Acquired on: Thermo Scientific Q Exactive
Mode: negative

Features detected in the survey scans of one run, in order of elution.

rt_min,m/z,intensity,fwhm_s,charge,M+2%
6.15,287.150,3.8e4,6,-,-
6.15,489.270,3.5e4,5,-,-
6.16,159.002,2.6e5,6,-,-
6.16,116.935,2.6e5,3,-,-
6.16,230.039,2.1e5,7,-,-
6.16,325.184,1.5e5,6,1,25
6.16,259.118,1.3e5,4,-,-
6.16,193.065,1.2e5,11,-,-
6.16,297.153,1.1e5,4,-,-
6.16,241.108,8.9e4,10,-,-
6.16,477.270,8.4e4,7,-,-
6.16,393.213,7.8e4,5,-,-
6.16,92.034,6.5e4,34,-,-
6.16,373.187,6.3e4,5,-,-
6.16,239.060,6.1e4,12,-,-
6.16,153.092,5.8e4,4,-,-
6.16,196.011,5.8e4,3,-,-
6.16,551.307,5.6e4,5,-,-
6.16,300.009,4.8e4,22,-,-
6.16,195.102,4.7e4,4,-,-
6.16,289.129,3.8e4,8,-,-
6.16,507.280,3.6e4,5,-,-
6.16,345.155,3.6e4,8,-,-
6.16,154.062,3.4e4,5,-,-
6.16,168.029,3.2e4,3,-,-
6.17,135.045,1.3e5,563,-,-
6.17,163.062,8.1e4,5,-,-
6.17,236.971,7.9e4,24,-,-
6.17,213.964,4.4e4,4,-,-
6.17,124.040,4.2e4,16,-,-
6.17,249.081,3.9e4,3,-,-
6.17,182.013,3.9e4,5,-,-
6.17,401.218,3.7e4,5,-,-
6.18,101.024,2.8e5,16,-,-
6.18,224.165,1.1e5,8,-,-
6.18,131.091,7.3e4,41,-,-
6.18,163.941,4.6e4,17,-,-
6.18,196.073,4.4e4,35,-,-
6.18,83.001,4.1e4,3,-,-
6.18,418.325,3.6e4,41,-,-
6.19,103.957,3.7e5,30,-,-
6.19,104.035,2.2e5,3,-,-
6.19,164.072,1.0e5,32,-,-
6.19,108.046,5.2e4,10,-,-
6.19,162.940,4.3e4,8,-,-
6.19,166.051,3.3e4,78,-,-
6.20,119.976,1.0e5,16,-,-
6.20,119.947,3.3e4,5,-,-
6.20,152.046,3.1e4,9,-,-
6.20,156.060,3.1e4,3,-,-
6.21,116.929,2.7e5,5,-,-
6.21,105.955,1.6e5,24,-,-
6.21,103.024,4.7e4,19,-,-
6.21,338.998,3.5e4,9,-,-
6.22,127.997,3.5e5,8,-,-
6.22,130.061,2.2e5,56,-,-
6.22,148.970,7.2e4,6,-,-
6.22,347.103,5.8e4,7,-,-
6.22,167.071,5.4e4,9,-,-
6.22,144.045,5.4e4,40,-,-
6.22,232.975,5.4e4,24,-,-
6.22,104.021,3.6e5,20,-,-
6.22,148.906,1.1e5,3,-,-
6.22,450.979,6.8e4,12,-,-
6.22,112.999,4.4e4,29,-,-
6.23,101.981,1.1e5,8,-,-
6.23,390.294,7.8e4,50,-,-
6.23,164.042,7.5e4,17,-,-
6.23,368.976,7.0e4,18,-,-
6.23,83.001,3.8e4,8,-,-
6.24,158.989,1.4e5,29,-,-
6.24,92.975,1.3e5,84,-,-
6.24,127.015,3.7e4,15,-,-
6.24,516.951,3.3e4,9,-,-
6.25,152.919,7.4e4,20,-,-
6.25,114.020,6.4e4,196,-,-
6.25,139.051,3.3e4,17,-,-
6.25,98.949,3.3e4,16,-,-
6.26,88.004,2.2e5,19,-,-
6.26,159.887,6.1e4,15,-,-
6.26,182.921,5.3e4,3,-,-
6.26,167.065,3.4e4,39,-,-
6.27,179.038,2.0e5,16,-,-
6.27,253.086,1.3e5,8,-,-
6.27,123.947,7.0e4,4,-,-
6.27,164.984,5.5e4,20,-,-
6.27,106.041,5.4e4,14,-,-
6.28,158.939,2.4e5,17,-,-
6.28,150.921,1.4e5,21,-,-
6.28,159.939,9.6e4,15,-,-
6.28,124.984,8.2e4,8,-,-
6.28,87.020,5.7e4,42,-,-
6.28,132.929,4.6e4,26,-,-
6.28,165.056,3.4e4,10,-,-
6.29,160.935,2.8e5,14,-,-
6.29,165.038,1.4e5,19,-,-
6.29,72.009,9.7e4,28,-,-
6.29,94.972,5.0e4,18,-,-
6.29,153.030,4.7e4,17,-,-
6.29,122.025,4.6e4,10,-,-
6.29,158.082,3.9e4,22,-,-
6.29,196.025,3.6e4,8,-,-
6.29,161.936,3.3e4,14,-,-
6.30,135.971,9.3e4,20,-,-
6.30,112.041,8.2e4,174,-,-
6.30,135.021,7.6e4,3,-,-
6.30,90.028,5.9e4,17,-,-
6.30,117.929,5.3e4,10,-,-
6.32,218.006,2.1e5,24,-,-
6.32,105.039,7.4e4,5,-,-
6.32,146.054,4.1e4,14,-,-
6.32,139.015,3.9e4,22,-,-
6.32,83.050,3.9e4,10,-,-
6.32,434.948,3.7e4,12,-,-
6.33,314.946,1.3e5,22,-,-
6.33,233.103,7.0e4,171,-,-
6.33,77.015,3.4e4,21,-,-
6.34,130.931,7.8e4,25,-,-
6.34,165.040,7.5e4,12,-,-
6.34,352.945,4.2e4,23,-,-
6.35,234.976,1.8e5,28,-,-
6.35,123.858,1.2e5,4,-,-
6.35,125.855,9.2e4,4,-,-
6.35,245.103,6.7e4,52,-,-
6.35,135.030,5.4e4,15,-,-
6.35,149.045,4.9e4,12,-,-
6.35,191.092,4.6e4,15,-,-
6.35,159.030,4.2e4,8,-,-
6.35,271.228,3.7e4,54,-,-
6.35,335.171,3.4e4,29,-,-
6.36,191.020,6.4e4,20,-,-
6.36,213.015,5.7e4,21,-,-
6.36,256.995,4.6e4,19,-,-
6.36,163.061,3.8e4,18,-,-
6.36,167.044,3.6e4,19,-,-
6.36,216.900,3.2e4,19,-,-
6.37,177.077,1.3e5,13,-,-
6.37,127.040,1.2e5,28,-,-
6.37,243.124,7.3e4,22,-,-
6.37,147.066,7.3e4,13,-,-
6.37,143.046,6.8e4,12,-,-
6.37,201.983,3.1e4,12,-,-
6.38,174.992,2.3e5,23,-,-
6.38,116.035,1.0e5,26,-,-
6.38,130.051,6.8e4,21,-,-
6.38,333.155,3.8e4,19,-,-
6.38,145.971,3.3e4,44,-,-
6.39,201.077,1.0e5,57,-,-
6.39,203.092,7.5e4,17,-,-
6.39,220.996,6.7e4,21,-,-
6.39,291.145,5.7e4,16,-,-
6.39,128.901,3.5e4,13,-,-
6.40,180.923,2.7e5,16,-,-
6.40,159.066,2.6e5,50,-,-
6.40,182.922,9.3e4,14,-,-
6.40,141.895,8.3e4,21,-,-
6.40,198.061,8.2e4,9,-,-
6.40,202.029,6.4e4,25,-,-
6.40,164.035,4.9e4,26,-,-
6.40,290.023,4.6e4,19,-,-
6.40,169.050,4.2e4,26,-,-
6.40,249.047,3.7e4,17,-,-
6.41,127.051,2.0e5,18,-,-
6.41,99.926,1.8e5,15,-,-
6.41,201.071,1.8e5,10,-,-
6.41,175.061,1.2e5,95,-,-
6.41,105.039,1.2e5,5,-,-
6.41,116.044,5.5e4,212,-,-
6.41,117.075,3.0e4,39,-,-
6.42,231.087,8.7e4,54,-,-
6.42,161.082,7.5e4,13,-,-
6.43,139.897,1.8e5,23,-,-
6.43,102.020,6.7e4,15,-,-
6.43,303.145,3.5e4,18,-,-
6.44,259.118,1.5e5,54,-,-
6.44,133.051,1.5e5,11,-,-
6.44,215.092,1.4e5,165,-,-
6.44,125.945,1.1e5,9,-,-
6.44,72.993,9.5e4,30,-,-
6.44,268.041,5.9e4,14,-,-
6.44,104.069,4.9e4,14,-,-
6.44,219.007,4.2e4,20,-,-
6.45,143.915,1.3e5,16,-,-
6.45,184.919,3.9e4,16,-,-
6.45,248.013,3.6e4,15,-,-
6.45,100.986,3.2e4,15,-,-
6.46,157.872,2.6e5,9,-,-
6.46,148.904,5.4e4,25,-,-
6.46,241.108,4.3e4,17,-,-
6.47,132.966,8.5e4,5,-,-
6.47,159.869,8.4e4,11,-,-
6.47,141.894,4.8e4,24,-,-
6.48,157.871,1.5e5,8,-,-
6.48,128.045,6.7e4,191,-,-
6.48,124.899,4.3e4,34,-,-
6.48,143.892,3.4e4,22,-,-
6.49,136.862,1.4e5,25,-,-
6.49,138.860,8.2e4,14,-,-
6.49,126.903,5.4e4,31,-,-
6.49,228.798,4.6e4,15,-,-
